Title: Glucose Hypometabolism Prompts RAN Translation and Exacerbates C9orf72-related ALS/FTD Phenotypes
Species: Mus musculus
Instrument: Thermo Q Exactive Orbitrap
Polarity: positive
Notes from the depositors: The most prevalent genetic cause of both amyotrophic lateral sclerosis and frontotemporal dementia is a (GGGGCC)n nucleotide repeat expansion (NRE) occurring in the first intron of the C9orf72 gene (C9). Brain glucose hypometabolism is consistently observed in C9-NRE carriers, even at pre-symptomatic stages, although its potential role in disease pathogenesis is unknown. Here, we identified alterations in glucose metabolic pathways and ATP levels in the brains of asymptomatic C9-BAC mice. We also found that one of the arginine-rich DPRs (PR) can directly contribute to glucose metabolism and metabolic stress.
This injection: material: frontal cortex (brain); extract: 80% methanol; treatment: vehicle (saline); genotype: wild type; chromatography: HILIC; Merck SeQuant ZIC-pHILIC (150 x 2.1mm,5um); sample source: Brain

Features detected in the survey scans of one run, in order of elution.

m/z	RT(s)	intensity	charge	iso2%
122.076	919	5.2e4	-	-
70.065	919	4.3e4	-	-
322.991	920	1.2e5	-	-
260.171	920	1.0e5	-	-
130.589	920	6.5e4	-	-
164.143	920	5.4e4	-	-
212.148	920	4.2e4	-	-
157.108	920	3.0e4	-	-
197.100	921	1.8e5	-	-
344.973	921	9.7e4	-	-
175.126	922	2.1e5	-	-
290.268	922	5.1e4	-	-
177.125	922	2.5e4	-	-
175.126	924	2.4e5	-	-
175.129	924	9.6e4	-	-
175.132	924	6.0e4	-	-
219.082	924	5.3e4	-	-
175.112	926	1.6e5	-	-
168.122	928	1.4e5	-	-
523.996	928	4.3e4	-	-
187.180	928	2.5e4	-	-
341.002	929	6.7e4	-	-
100.112	929	5.9e4	-	-
169.097	929	5.3e4	-	-
126.102	929	3.9e4	-	-
138.066	929	2.9e4	-	-
710.075	929	2.7e4	-	-
150.091	930	2.5e4	-	-
358.028	932	4.4e4	-	-
165.136	932	3.8e4	-	-
180.101	933	2.8e4	-	-
189.134	935	1.5e5	-	-
70.065	935	2.6e4	-	-
173.103	935	2.5e4	-	-
370.981	941	2.5e4	-	-
406.144	942	1.5e5	1	-
113.090	943	3.8e4	-	-
598.066	947	8.6e4	1	-
405.008	949	2.8e4	-	-
392.128	951	3.5e4	-	-
163.127	957	3.6e4	-	-
250.037	961	2.9e4	-	-
163.126	965	3.5e4	-	-
400.886	965	2.9e4	-	-
220.925	970	5.0e4	-	-
163.139	970	3.2e4	-	-
183.974	971	5.7e4	-	-
322.909	971	3.9e4	-	-
204.119	975	6.1e4	-	-
116.081	975	4.9e4	-	-
92.070	975	3.3e4	-	-
163.139	977	3.4e4	-	-
142.948	985	1.3e5	-	-
104.992	996	7.2e4	-	-
186.995	996	4.4e4	-	-
164.929	997	1.1e5	-	-
155.053	997	3.2e4	-	-
188.175	998	4.8e4	-	-
234.917	1000	2.7e4	-	-
242.906	1000	2.7e4	-	-
128.953	1006	4.4e5	-	-
210.956	1006	3.0e4	-	-
74.060	1008	2.0e5	-	-
144.927	1008	6.8e4	-	-
106.971	1008	3.3e4	-	-
153.065	1009	3.7e4	-	-
166.113	1015	3.6e4	-	-
168.945	1016	6.8e4	-	-
257.098	1016	3.5e4	-	-
146.165	1017	1.1e5	-	-
153.065	1023	3.5e4	-	-
146.018	1025	3.2e4	-	-
366.039	1027	3.9e4	-	-
322.076	1028	3.9e5	1	-
344.057	1028	1.9e5	1	-
235.080	1031	3.4e4	-	-
106.045	1031	3.3e4	-	-
555.145	1031	2.7e4	-	-
250.050	1032	7.2e4	-	-
181.162	1034	1.4e5	-	-
161.070	1034	3.4e4	-	-
163.125	1038	4.3e4	-	-
173.077	1039	2.7e4	-	-
185.114	1040	7.6e4	-	-
375.936	1043	3.9e4	-	-
227.060	1044	3.6e5	1	-
203.060	1044	1.6e5	-	-
162.034	1044	8.7e4	-	-
258.021	1044	4.8e4	-	-
198.000	1046	8.3e4	-	-
185.049	1046	2.9e4	-	-
135.101	1046	2.5e4	-	-
405.198	1047	8.9e4	1	-
128.081	1047	8.0e4	-	-
261.120	1047	7.8e4	-	-
393.296	1047	6.0e4	-	-
88.112	1047	5.2e4	-	-
216.011	1047	4.5e4	-	-
193.094	1047	3.7e4	-	-
115.094	1049	9.8e4	-	-
222.000	1049	7.9e4	-	-
452.879	1049	7.1e4	-	-
107.070	1050	2.4e5	-	-
240.010	1050	9.6e4	-	-
163.127	1050	4.6e4	-	-
346.981	1050	4.2e4	-	-
186.033	1051	4.0e5	-	-
275.977	1051	7.0e4	-	-
264.010	1051	6.9e4	-	-
374.902	1051	5.3e4	-	-
161.117	1051	4.8e4	-	-
239.026	1051	3.4e4	-	-
204.123	1051	2.5e4	-	-
